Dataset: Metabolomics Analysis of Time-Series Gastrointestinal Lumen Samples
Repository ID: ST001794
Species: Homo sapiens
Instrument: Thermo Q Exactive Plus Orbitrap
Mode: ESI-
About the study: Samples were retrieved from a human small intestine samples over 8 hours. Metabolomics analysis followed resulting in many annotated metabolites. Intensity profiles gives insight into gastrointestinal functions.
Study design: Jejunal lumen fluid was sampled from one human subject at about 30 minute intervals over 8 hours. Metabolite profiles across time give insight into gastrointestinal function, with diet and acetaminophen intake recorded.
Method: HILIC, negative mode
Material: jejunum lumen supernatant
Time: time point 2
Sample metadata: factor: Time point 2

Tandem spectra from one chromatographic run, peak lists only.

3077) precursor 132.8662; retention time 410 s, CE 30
{"mz": 132.866, "i": 1000}
{"mz": 70.011, "i": 8}

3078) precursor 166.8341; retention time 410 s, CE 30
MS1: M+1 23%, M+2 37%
{"mz": 166.834, "i": 1000}
{"mz": 92.926, "i": 12}
{"mz": 136.096, "i": 5}

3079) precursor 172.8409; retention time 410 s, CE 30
{"mz": 172.842, "i": 1000}
{"mz": 154.945, "i": 219}
{"mz": 128.876, "i": 35}

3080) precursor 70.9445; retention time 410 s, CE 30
{"mz": 51.869, "i": 1000}

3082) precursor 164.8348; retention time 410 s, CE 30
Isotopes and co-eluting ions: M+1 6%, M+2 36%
{"mz": 164.836, "i": 1000}
{"mz": 164.869, "i": 11}
{"mz": 164.793, "i": 9}

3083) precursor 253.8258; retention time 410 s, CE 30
{"mz": 217.849, "i": 1000}

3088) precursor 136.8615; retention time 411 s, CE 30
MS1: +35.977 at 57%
{"mz": 136.861, "i": 1000}
{"mz": 125.690, "i": 27}
{"mz": 54.511, "i": 24}
{"mz": 56.609, "i": 22}

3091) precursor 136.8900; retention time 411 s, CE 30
{"mz": 136.890, "i": 1000}
{"mz": 129.150, "i": 27}
{"mz": 83.441, "i": 26}
{"mz": 51.083, "i": 25}
{"mz": 113.272, "i": 25}
{"mz": 55.511, "i": 24}
{"mz": 58.664, "i": 23}
{"mz": 59.169, "i": 21}

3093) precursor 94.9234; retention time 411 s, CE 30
{"mz": 94.924, "i": 1000}
{"mz": 76.968, "i": 182}
{"mz": 77.628, "i": 78}
{"mz": 61.867, "i": 62}

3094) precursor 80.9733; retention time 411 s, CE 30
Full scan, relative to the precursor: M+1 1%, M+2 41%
{"mz": 66.296, "i": 1000}
{"mz": 51.610, "i": 823}

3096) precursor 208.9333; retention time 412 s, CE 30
{"mz": 172.957, "i": 1000}
{"mz": 201.573, "i": 875}
{"mz": 72.309, "i": 711}
{"mz": 81.674, "i": 637}

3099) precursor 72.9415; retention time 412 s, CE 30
{"mz": 54.458, "i": 1000}
{"mz": 60.035, "i": 861}

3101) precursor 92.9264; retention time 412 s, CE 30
{"mz": 92.926, "i": 1000}
{"mz": 64.991, "i": 82}
{"mz": 90.710, "i": 75}
{"mz": 57.492, "i": 74}
{"mz": 51.841, "i": 74}
{"mz": 71.748, "i": 73}

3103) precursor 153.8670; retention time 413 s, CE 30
{"mz": 153.867, "i": 1000}

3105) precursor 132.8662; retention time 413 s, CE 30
{"mz": 132.866, "i": 1000}
{"mz": 115.919, "i": 98}
{"mz": 77.928, "i": 16}

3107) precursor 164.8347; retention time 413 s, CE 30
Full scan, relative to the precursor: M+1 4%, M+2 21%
{"mz": 164.835, "i": 1000}
{"mz": 164.801, "i": 9}

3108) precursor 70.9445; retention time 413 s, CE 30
{"mz": 57.527, "i": 1000}
{"mz": 66.445, "i": 996}
{"mz": 66.016, "i": 942}
{"mz": 59.808, "i": 920}
{"mz": 50.048, "i": 917}
{"mz": 60.098, "i": 876}
{"mz": 60.746, "i": 870}
{"mz": 53.762, "i": 858}
{"mz": 55.237, "i": 849}
{"mz": 52.528, "i": 812}

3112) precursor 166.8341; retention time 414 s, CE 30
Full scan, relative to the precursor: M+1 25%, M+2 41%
{"mz": 166.833, "i": 1000}
{"mz": 157.024, "i": 8}

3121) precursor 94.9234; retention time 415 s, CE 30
{"mz": 94.923, "i": 1000}
{"mz": 76.968, "i": 33}

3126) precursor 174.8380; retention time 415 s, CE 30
{"mz": 174.838, "i": 1000}
{"mz": 146.959, "i": 31}
{"mz": 78.958, "i": 24}

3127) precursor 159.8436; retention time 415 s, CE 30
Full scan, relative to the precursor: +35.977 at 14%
{"mz": 159.844, "i": 1000}
{"mz": 150.272, "i": 33}
{"mz": 116.124, "i": 30}
{"mz": 105.754, "i": 29}
{"mz": 63.462, "i": 24}

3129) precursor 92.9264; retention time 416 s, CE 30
{"mz": 92.926, "i": 1000}
{"mz": 73.360, "i": 27}
{"mz": 67.297, "i": 26}
{"mz": 62.137, "i": 26}
{"mz": 84.087, "i": 24}
{"mz": 63.877, "i": 22}

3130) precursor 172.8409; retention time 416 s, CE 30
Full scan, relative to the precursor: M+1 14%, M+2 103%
{"mz": 172.842, "i": 1000}
{"mz": 128.877, "i": 22}
{"mz": 83.995, "i": 19}
{"mz": 136.883, "i": 18}

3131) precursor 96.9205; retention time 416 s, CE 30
{"mz": 78.957, "i": 1000}
{"mz": 96.921, "i": 380}
{"mz": 53.901, "i": 75}

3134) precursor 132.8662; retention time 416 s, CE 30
{"mz": 132.866, "i": 1000}
{"mz": 77.177, "i": 15}
{"mz": 56.356, "i": 13}
{"mz": 67.881, "i": 13}
{"mz": 51.431, "i": 12}
{"mz": 59.240, "i": 12}
{"mz": 70.332, "i": 12}
{"mz": 57.840, "i": 11}
{"mz": 58.729, "i": 11}

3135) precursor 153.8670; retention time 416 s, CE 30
{"mz": 153.867, "i": 1000}
{"mz": 75.042, "i": 11}
{"mz": 50.764, "i": 11}

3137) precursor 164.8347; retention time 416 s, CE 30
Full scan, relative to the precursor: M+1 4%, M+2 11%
{"mz": 164.835, "i": 1000}
{"mz": 164.867, "i": 5}

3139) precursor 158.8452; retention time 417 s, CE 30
{"mz": 158.845, "i": 1000}
{"mz": 123.900, "i": 21}
{"mz": 53.609, "i": 14}
{"mz": 93.154, "i": 14}
{"mz": 52.172, "i": 13}
{"mz": 91.503, "i": 13}

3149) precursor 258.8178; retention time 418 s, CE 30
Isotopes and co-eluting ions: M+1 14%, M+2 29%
{"mz": 222.841, "i": 1000}
{"mz": 220.844, "i": 400}

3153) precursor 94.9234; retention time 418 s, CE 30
{"mz": 94.923, "i": 1000}
{"mz": 76.968, "i": 260}
{"mz": 57.936, "i": 64}
